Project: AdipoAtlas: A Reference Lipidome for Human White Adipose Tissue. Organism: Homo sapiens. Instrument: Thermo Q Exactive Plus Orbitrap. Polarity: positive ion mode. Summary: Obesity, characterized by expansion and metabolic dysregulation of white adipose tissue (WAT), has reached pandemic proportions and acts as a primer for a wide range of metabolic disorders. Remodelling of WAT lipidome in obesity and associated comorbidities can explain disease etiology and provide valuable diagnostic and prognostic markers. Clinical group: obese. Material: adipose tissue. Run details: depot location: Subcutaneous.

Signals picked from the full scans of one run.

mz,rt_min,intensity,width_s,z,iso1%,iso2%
298.347,6.51,3.1e5,18,-,-,-
1178.859,6.51,2.8e5,6,2,178,-
783.055,6.51,2.7e5,5,-,-,-
718.564,6.51,2.1e5,2,-,-,-
185.641,6.51,2.1e5,5,-,-,-
906.558,6.51,2.0e5,12,-,-,-
200.023,6.51,2.0e5,11,-,-,-
777.563,6.51,1.9e5,6,-,-,-
814.632,6.51,2.5e6,8,1,61,25
890.586,6.51,2.5e6,6,1,57,29
822.541,6.51,2.0e6,6,1,51,-
800.616,6.51,1.0e6,6,1,38,-
337.285,6.51,6.7e5,6,1,28,-
784.063,6.51,4.1e5,4,1,66,-
972.589,6.51,3.8e5,6,1,61,-
802.632,6.51,3.8e5,6,1,43,-
214.097,6.51,2.8e5,7,-,-,-
816.568,6.51,2.3e5,6,-,-,-
804.060,6.51,2.1e5,4,-,-,-
809.084,6.52,2.2e6,5,1,44,-
741.561,6.52,2.1e6,12,-,-,-
808.076,6.52,1.8e6,5,-,-,-
798.600,6.52,1.4e6,6,2,51,-
797.589,6.52,1.3e6,7,2,67,-
762.541,6.52,1.2e6,6,1,48,-
884.568,6.52,5.9e5,7,1,47,-
1178.357,6.52,4.7e5,4,1,107,-
728.559,6.52,4.3e5,7,-,-,-
403.772,6.52,3.9e5,10,-,-,-
823.602,6.52,2.8e5,8,-,-,-
775.577,6.52,2.5e5,4,2,141,-
845.568,6.52,2.2e5,3,-,-,-
196.899,6.52,2.1e5,7,-,-,-
1193.380,6.52,2.0e5,3,-,-,-
753.561,6.52,1.9e5,7,-,-,-
412.778,6.53,1.5e6,6,-,-,-
797.084,6.53,7.8e5,6,-,-,-
805.069,6.53,4.6e5,4,2,112,-
742.547,6.53,3.6e5,5,-,-,-
158.978,6.53,3.4e5,69,-,-,-
